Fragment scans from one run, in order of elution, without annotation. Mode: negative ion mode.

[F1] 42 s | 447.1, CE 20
<mz>119.0 169.0 299.0 303.0 305.0 313.0 315.0 317.1 319.0 319.3 321.0 323.0 340.9 343.0 346.9 348.9 354.8 356.9 359.0 361.0 363.1 366.9 383.0 387.0 406.9 426.9 427.6 446.9</mz>
<I>70 56 238 322 74 67 84 74 123 88 91 610 70 147 95 151 91 84 119 221 74 165 238 126 354 382 74 999</I>

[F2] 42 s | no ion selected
<mz>407.0</mz>
<I>999</I>

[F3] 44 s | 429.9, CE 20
<mz>153.1 155.1 172.1 173.0 193.0 213.0 240.1 246.1 257.0 302.1 304.0 306.1 308.0 309.9 315.9 326.0 328.0 330.0 346.0 350.0 355.8 360.0 370.0 386.0 390.0 409.9 411.9 430.0</mz>
<I>116 77 58 93 139 139 106 113 142 161 58 161 184 55 71 84 139 129 106 142 52 58 187 106 171 464 116 999</I>

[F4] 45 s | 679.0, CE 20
<mz>333.0 335.0 341.0 357.0 367.0 370.9 372.9 376.9 380.9 384.9 415.0 427.0 428.9 448.9 453.0 454.9 471.0 475.0 494.9 502.9 514.9 534.8 538.9 554.8 598.9 640.9 659.0 678.9</mz>
<I>146 260 260 195 195 211 146 162 154 211 268 154 227 171 211 414 211 187 244 146 260 268 203 146 162 162 382 999</I>

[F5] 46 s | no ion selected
<mz>450.4</mz>
<I>999</I>

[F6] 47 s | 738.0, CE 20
<mz>315.0 329.0 342.0 370.1 378.9 382.1 391.0 393.0 400.9 417.9 420.9 446.2 467.0 474.0 485.8 489.9 506.0 526.9 530.0 533.9 564.5 609.9 613.8 633.8 658.0 717.8 719.8 738.0</mz>
<I>246 229 262 246 672 344 540 213 491 377 999 393 344 295 213 279 246 393 246 344 491 360 753 344 442 590 311 999</I>

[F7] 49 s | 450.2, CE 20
<mz>129.0 171.1 172.2 183.1 193.0 193.2 213.0 229.0 233.2 237.2 276.9 286.0 303.0 306.1 318.0 326.0 336.0 344.0 354.0 386.0 389.9 400.3 409.9 413.7 414.8 430.0 449.9 450.2</mz>
<I>58 74 140 37 999 239 219 33 50 33 165 50 37 124 87 210 99 41 78 87 132 41 62 326 190 421 396 111</I>

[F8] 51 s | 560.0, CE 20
<mz>215.1 243.0 283.0 302.0 303.0 306.0 328.0 332.0 335.9 341.0 361.9 371.9 376.0 386.0 386.9 388.0 395.9 403.9 409.8 415.9 435.9 440.0 455.9 473.3 474.0 499.9 539.9 559.9</mz>
<I>109 146 182 114 104 146 120 213 130 104 109 208 177 125 104 104 140 156 120 213 172 208 166 125 187 276 270 999</I>

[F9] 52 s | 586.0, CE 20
<mz>268.9 298.1 308.0 308.9 312.0 322.0 335.1 338.1 342.1 354.0 355.9 364.0 370.0 378.0 382.0 396.9 402.0 421.9 461.9 463.9 466.0 490.1 494.9 505.9 521.8 536.7 565.9 585.9</mz>
<I>119 102 141 141 102 113 102 130 90 119 152 124 124 237 198 130 107 102 175 102 181 130 119 277 169 102 390 999</I>

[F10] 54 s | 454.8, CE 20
<mz>265.1 288.9 291.0 299.1 302.9 305.0 307.0 311.0 311.3 319.0 328.9 331.0 333.0 346.9 349.0 351.0 355.0 359.1 363.1 367.0 374.9 391.0 394.9 414.9 435.0 436.8 437.1 454.9</mz>
<I>48 54 85 66 56 48 89 319 46 50 110 315 100 180 104 197 245 46 66 172 294 147 222 232 371 216 66 999</I>

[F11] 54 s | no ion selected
<mz>446.0 542.2</mz>
<I>533 999</I>

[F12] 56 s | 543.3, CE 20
<mz>299.0 311.0 315.0 319.0 323.0 331.0 335.0 339.0 353.0 359.0 374.9 378.9 395.0 397.0 399.0 417.0 418.9 422.9 439.0 442.9 459.0 462.9 479.0 482.9 503.0 522.9 542.9 543.3</mz>
<I>135 149 191 315 182 140 235 406 133 475 173 389 182 162 338 144 164 178 178 360 149 435 226 306 322 362 999 173</I>

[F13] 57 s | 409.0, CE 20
<mz>172.1 221.0 276.9 285.0 293.0 294.9 299.0 301.0 305.0 309.0 309.3 312.9 316.9 321.1 325.0 328.9 331.1 341.0 345.0 345.2 349.0 361.1 365.1 369.0 373.0 388.9 390.8 408.9</mz>
<I>78 171 224 45 67 198 75 257 373 67 45 231 104 149 67 212 52 93 168 67 63 93 56 313 257 130 60 999</I>

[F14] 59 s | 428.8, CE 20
<mz>163.0 177.0 209.0 217.1 241.0 265.0 282.9 301.0 302.9 305.0 309.0 321.4 323.0 325.0 329.0 331.0 341.0 342.9 345.0 349.0 356.9 361.0 363.0 365.0 369.0 389.0 408.9 429.0</mz>
<I>54 58 49 49 60 49 51 130 60 338 91 49 58 190 237 78 74 58 142 210 84 51 87 78 317 352 507 999</I>

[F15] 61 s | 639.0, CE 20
<mz>358.9 365.0 369.0 370.9 375.0 387.0 389.0 395.0 404.9 410.9 415.0 417.0 435.0 454.9 458.9 474.9 491.0 518.9 539.0 554.9 558.9 571.0 579.0 598.9 618.9 620.9 621.5 638.9</mz>
<I>109 171 109 192 171 251 188 155 138 109 184 213 142 238 138 105 113 205 146 313 159 109 263 163 180 125 125 999</I>

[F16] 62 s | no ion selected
<mz>778.0</mz>
<I>999</I>

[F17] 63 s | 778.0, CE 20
<mz>305.0 317.0 321.0 335.0 345.0 349.1 394.9 398.9 422.1 430.0 437.9 439.8 461.0 473.9 479.0 489.9 522.0 550.0 551.9 562.5 570.0 573.9 593.9 634.0 657.8 677.8 693.9 777.8</mz>
<I>999 203 254 254 356 339 203 339 203 237 254 237 254 203 423 356 237 322 237 237 406 254 254 440 237 372 440 880</I>

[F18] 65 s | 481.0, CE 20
<mz>297.1 307.0 313.0 317.0 325.0 329.0 333.0 335.0 337.0 341.0 353.0 356.9 361.0 373.0 377.0 380.9 394.9 397.0 401.0 412.8 416.9 420.9 434.7 440.9 460.9 462.9 480.9 481.3</mz>
<I>214 178 158 483 149 151 149 151 383 205 131 595 126 203 313 234 131 286 365 182 145 280 236 508 516 211 999 147</I>

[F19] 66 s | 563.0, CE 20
<mz>112.9 307.0 311.0 315.0 325.0 331.0 334.9 337.0 352.9 355.0 357.0 358.9 370.8 372.9 375.0 379.0 394.9 398.9 417.1 418.9 439.0 462.9 476.9 482.9 502.9 522.9 542.9 562.9</mz>
<I>126 135 220 126 135 135 230 175 171 166 149 220 635 126 117 306 166 194 126 166 135 283 135 189 175 180 220 999</I>

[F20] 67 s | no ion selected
<mz>451.2 681.3</mz>
<I>999 375</I>

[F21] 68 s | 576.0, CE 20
<mz>299.0 303.0 318.9 320.0 323.0 329.0 332.0 337.9 342.9 346.0 347.0 352.0 369.9 371.9 392.0 410.0 412.0 429.9 443.9 455.9 483.9 498.0 511.9 516.0 529.7 535.9 555.9 575.9</mz>
<I>999 319 383 191 213 340 213 128 446 213 128 128 234 106 723 106 234 191 128 765 170 255 170 128 170 213 446 872</I>

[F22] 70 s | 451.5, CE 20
<mz>109.0 139.1 172.2 185.0 237.1 246.9 288.1 304.0 307.0 308.0 308.2 327.0 328.0 329.0 341.1 347.9 352.9 359.1 367.9 391.9 403.0 405.2 411.9 415.8 430.9 431.9 434.0 451.4</mz>
<I>302 170 151 207 113 226 226 94 226 961 170 283 339 415 452 339 660 207 999 188 188 320 471 603 377 377 509 170</I>

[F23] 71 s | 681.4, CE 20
<mz>303.0 315.0 322.0 329.0 333.0 339.0 341.0 357.0 383.0 384.9 402.9 411.0 412.9 431.0 445.9 455.0 464.8 471.0 494.9 510.0 522.8 537.1 561.0 578.0 613.9 641.8 660.8 662.9</mz>
<I>482 714 606 589 321 339 696 303 999 357 500 321 446 500 446 589 321 357 482 321 428 500 321 482 678 553 339 428</I>

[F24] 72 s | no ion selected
<mz>474.0</mz>
<I>999</I>

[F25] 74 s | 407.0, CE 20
<mz>233.0 239.0 274.9 275.4 283.0 292.9 293.2 299.0 303.0 307.0 310.9 311.3 316.9 319.0 321.0 327.0 337.0 339.0 347.0 347.4 352.9 363.0 366.9 370.9 371.1 387.0 389.0 406.9</mz>
<I>44 44 422 69 50 999 72 113 76 72 668 91 66 98 120 249 63 63 321 50 60 54 410 148 66 416 221 939</I>

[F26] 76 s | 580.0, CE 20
<mz>300.0 306.1 323.1 324.0 330.0 344.0 348.0 356.0 364.3 369.9 374.0 375.9 378.0 386.0 389.8 392.0 398.1 407.0 411.9 415.9 439.9 456.0 471.9 480.0 539.9 559.9 562.0 579.9</mz>
<I>180 164 328 219 328 187 320 195 281 258 289 320 289 164 195 382 359 164 554 219 265 297 187 234 226 702 234 999</I>

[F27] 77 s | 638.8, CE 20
<mz>302.9 323.0 325.0 327.0 337.1 354.9 388.9 391.0 395.0 398.9 408.9 426.9 428.9 434.9 450.9 454.9 457.0 466.9 494.9 518.9 531.0 539.0 558.9 578.9 598.9 602.8 618.9 638.8</mz>
<I>167 196 172 143 172 272 258 234 201 153 196 177 167 258 263 301 196 215 201 249 177 626 186 354 172 215 359 999</I>

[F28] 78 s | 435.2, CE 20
<mz>187.1 221.0 227.0 269.2 271.0 283.0 291.0 291.3 303.0 305.0 307.0 309.0 311.0 315.1 321.8 329.0 331.0 332.9 335.0 347.0 351.0 353.0 355.0 357.0 374.9 395.0 415.0 435.0</mz>
<I>46 44 46 58 54 48 56 48 48 44 86 112 126 58 88 116 190 58 214 44 94 74 222 48 272 208 248 999</I>

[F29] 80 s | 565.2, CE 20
<mz>315.1 321.1 335.0 341.0 353.0 355.0 357.0 359.1 361.0 373.0 377.0 379.0 380.9 393.0 401.0 418.9 420.9 424.9 440.9 445.0 461.0 464.9 484.9 505.0 524.9 544.9 564.9 565.6</mz>
<I>158 162 160 392 188 114 129 105 252 182 147 156 340 110 289 107 307 105 166 162 136 166 204 296 300 223 999 99</I>

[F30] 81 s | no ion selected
<mz>451.5</mz>
<I>999</I>

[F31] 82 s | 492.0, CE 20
<mz>193.0 195.0 209.0 215.0 304.0 307.9 319.0 323.1 328.0 332.1 336.0 347.9 353.0 364.1 372.0 377.0 378.0 384.0 392.0 396.0 405.9 411.9 432.0 451.9 455.7 472.0 473.9 491.9</mz>
<I>174 101 117 130 68 176 84 57 99 73 57 81 53 55 48 55 266 62 106 68 73 84 158 125 53 143 139 999</I>

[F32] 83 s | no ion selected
<mz>403.4 446.5</mz>
<I>999 999</I>

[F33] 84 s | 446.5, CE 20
<mz>171.1 181.0 185.0 193.0 283.0 299.0 301.1 302.9 317.0 319.0 323.0 324.9 327.0 339.0 343.0 345.0 347.0 348.9 358.9 361.0 366.9 369.0 378.2 382.8 386.9 406.9 426.9 429.0</mz>
<I>299 204 153 159 153 254 458 185 159 305 528 242 286 146 693 134 592 439 350 153 477 178 127 305 153 744 999 235</I>

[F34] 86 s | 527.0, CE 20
<mz>303.0 317.0 319.0 323.0 335.0 337.0 339.0 343.0 344.9 353.0 361.0 362.9 381.0 382.9 386.9 399.0 403.0 406.9 422.9 427.0 430.8 441.0 446.9 466.9 486.9 506.9 526.9 527.2</mz>
<I>142 136 94 171 173 99 272 296 140 210 158 267 164 276 171 145 204 173 180 158 114 112 254 219 193 307 999 114</I>

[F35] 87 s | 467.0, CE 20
<mz>227.0 277.0 299.0 303.1 311.0 315.0 316.9 319.0 323.0 335.0 341.0 343.0 344.9 347.0 352.9 356.9 360.9 363.0 378.9 383.0 386.9 400.9 403.0 407.0 426.9 446.9 466.9 467.4</mz>
<I>176 94 125 484 117 94 152 140 464 94 258 265 144 140 125 176 117 238 113 187 219 164 117 269 211 359 999 125</I>

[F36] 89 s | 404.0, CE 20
<mz>141.1 186.0 205.8 222.0 223.8 228.0 240.1 260.1 282.0 285.9 300.0 304.1 306.0 306.9 307.9 308.3 316.0 320.0 323.9 335.9 344.2 346.1 350.1 358.3 364.0 367.9 383.9 403.9</mz>
<I>38 57 38 79 280 38 38 30 49 30 170 34 110 61 325 61 45 95 76 64 280 170 61 53 125 53 257 999</I>

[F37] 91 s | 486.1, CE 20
<mz>120.0 153.0 208.8 210.8 212.9 214.8 221.9 266.8 269.0 276.9 326.7 337.0 340.2 342.0 351.2 360.1 380.0 386.0 404.1 405.9 425.9 426.3 442.6 445.9 450.1 466.0 486.1 486.4</mz>
<I>110 118 283 87 315 322 94 236 999 94 126 189 212 126 94 189 157 87 181 110 94 118 94 165 126 173 826 118</I>

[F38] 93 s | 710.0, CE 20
<mz>212.8 270.7 366.0 368.1 381.9 384.0 412.9 425.9 444.5 446.6 448.5 450.1 454.6 456.6 458.0 465.9 498.6 506.5 511.9 525.9 558.5 560.6 566.5 578.5 622.4 689.9 709.9</mz>
<I>400 150 100 200 150 400 50 75 375 275 400 375 150 100 150 100 325 999 150 350 200 899 125 225 300 200 824</I>

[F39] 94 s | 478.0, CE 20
<mz>153.0 186.1 208.8 210.9 212.9 214.8 266.7 268.8 304.0 326.0 326.7 327.0 330.0 334.0 337.9 369.9 397.9 418.0 437.9 457.9 478.0</mz>
<I>113 113 189 189 226 264 283 57 339 57 151 75 57 113 151 38 226 170 170 490 999</I>

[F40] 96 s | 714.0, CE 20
<mz>268.8 326.7 403.9 442.6 444.7 510.5 510.7 530.7 560.5 565.9 588.6 609.5 613.9 618.5 626.6 653.8 693.9 713.9 714.3</mz>
<I>500 333 278 444 333 500 389 888 999 278 666 166 222 777 222 278 222 444 222</I>

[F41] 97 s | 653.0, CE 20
<mz>210.8 212.9 309.0 325.0 369.0 390.8 397.0 428.9 436.9 443.0 445.0 449.1 456.9 472.9 484.9 489.0 508.9 516.8 524.9 532.9 553.0 558.6 560.5 562.5 570.6 592.9 632.9 652.9</mz>
<I>144 277 169 180 241 180 313 289 205 144 144 193 433 445 301 277 144 144 193 373 180 144 698 156 385 493 180 999</I>

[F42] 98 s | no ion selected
<mz>486.7</mz>
<I>999</I>

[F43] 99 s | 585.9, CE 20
<mz>120.0 210.9 238.9 266.8 270.8 324.0 336.0 342.0 356.0 380.0 381.9 390.0 402.0 422.0 423.9 439.9 449.9 465.9 470.1 477.9 499.9 502.4 506.0 545.9 566.0 568.0 586.0 586.2</mz>
<I>500 527 333 527 333 361 333 444 278 389 472 888 333 721 389 389 527 305 500 666 389 749 666 472 333 333 999 971</I>

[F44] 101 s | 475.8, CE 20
<mz>103.0 114.0 115.0 128.1 204.0 214.1 220.0 272.0 300.0 308.0 309.2 312.1 332.0 339.9 352.0 360.1 361.9 370.1 388.0 396.0 402.2 415.9 417.9 430.0 435.9 455.9 457.9 475.9</mz>
<I>83 122 165 106 484 102 118 134 118 83 83 126 193 177 220 220 173 153 83 216 106 291 94 106 90 275 102 999</I>

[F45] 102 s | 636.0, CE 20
<mz>321.1 323.0 326.0 334.1 336.0 352.0 372.0 378.0 379.9 388.1 419.0 429.8 436.0 442.0 452.1 492.0 520.0 532.0 536.2 572.0 575.8 590.2 595.9 615.8 617.8 618.1 635.9 636.2</mz>
<I>235 137 98 470 118 215 157 157 118 137 157 157 78 157 59 118 313 196 588 353 118 118 137 235 118 118 999 372</I>

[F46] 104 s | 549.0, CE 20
<mz>166.9 175.0 305.0 331.1 338.9 349.0 354.9 363.1 365.0 384.9 391.1 396.8 399.0 402.9 405.0 408.9 415.0 421.0 424.9 429.0 443.0 448.9 469.0 488.9 503.2 508.9 528.9 549.0</mz>
<I>186 102 113 96 119 90 79 113 215 96 124 135 169 124 327 102 79 96 181 327 96 350 226 169 169 169 356 999</I>

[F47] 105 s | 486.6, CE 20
<mz>147.0 215.0 269.0 269.9 303.0 317.0 323.0 335.0 339.0 341.0 343.0 349.0 352.9 359.0 361.0 363.0 371.0 382.9 387.0 400.9 406.9 418.9 422.9 423.2 426.9 447.0 466.9 486.9</mz>
<I>124 76 301 79 177 74 284 113 124 107 251 68 113 144 124 166 100 159 257 133 148 79 68 65 209 233 297 999</I>

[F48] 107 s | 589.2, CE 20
<mz>115.1 320.9 327.1 329.0 333.1 338.9 351.1 353.0 355.0 357.0 363.0 365.0 383.0 384.9 396.0 401.0 405.0 407.0 424.9 429.0 480.8 488.9 503.0 528.9 549.0 551.0 569.0 589.0</mz>
<I>94 187 133 258 336 203 180 109 187 125 125 109 234 242 172 117 148 281 109 195 101 109 211 172 109 203 500 999</I>

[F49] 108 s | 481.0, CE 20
<mz>114.1 115.0 277.1 281.1 299.0 301.0 302.9 307.1 317.1 319.1 337.0 354.9 357.0 361.0 370.9 377.1 379.0 380.9 395.0 397.0 400.9 413.0 416.9 420.9 440.9 460.9 463.0 481.0</mz>
<I>66 82 48 72 98 72 53 56 250 66 223 106 348 141 48 53 53 144 48 90 167 93 66 205 271 88 117 999</I>

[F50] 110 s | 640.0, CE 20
<mz>172.1 186.5 187.1 306.0 313.3 314.1 323.0 350.0 352.0 353.1 366.0 382.0 384.9 387.9 389.9 416.0 418.0 431.1 436.0 495.9 516.0 561.8 579.9 599.9 600.3 619.9 639.9 640.3</mz>
<I>465 349 349 488 279 349 511 279 999 325 325 349 279 325 558 906 511 465 279 534 349 279 837 395 488 372 813 976</I>

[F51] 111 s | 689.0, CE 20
<mz>303.0 353.1 365.1 374.9 379.0 384.9 391.0 397.0 405.0 418.9 441.0 442.9 444.9 447.0 458.9 464.9 465.9 477.0 484.9 492.9 502.9 516.9 520.9 548.9 588.9 608.9 668.8 688.9</mz>
<I>304 161 161 183 209 318 198 161 216 168 194 179 483 227 179 216 176 168 260 183 209 172 267 263 241 252 388 999</I>

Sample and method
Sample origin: Mus musculus
Acquired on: ABI Sciex 5500 QTrap
Study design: Lipidomics of mouse embryonic lenses at E18.5 comparing Gpx4 knockout with wild type to test how GPX4 loss affects phospholipids and oxidized phospholipids. Four pooled lens samples per genotype were each acquired with three scan types.
Run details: material: embryonic eye lens; genotype: Gpx4 knockout; time: embryonic day 18.5; method: precursor scan 283, negative mode, C18; sample source: Eye lens tissue
Project: Deficiency in glutathione peroxidase 4 (GPX4) results in abnormal lens development and newborn cataract
Accession: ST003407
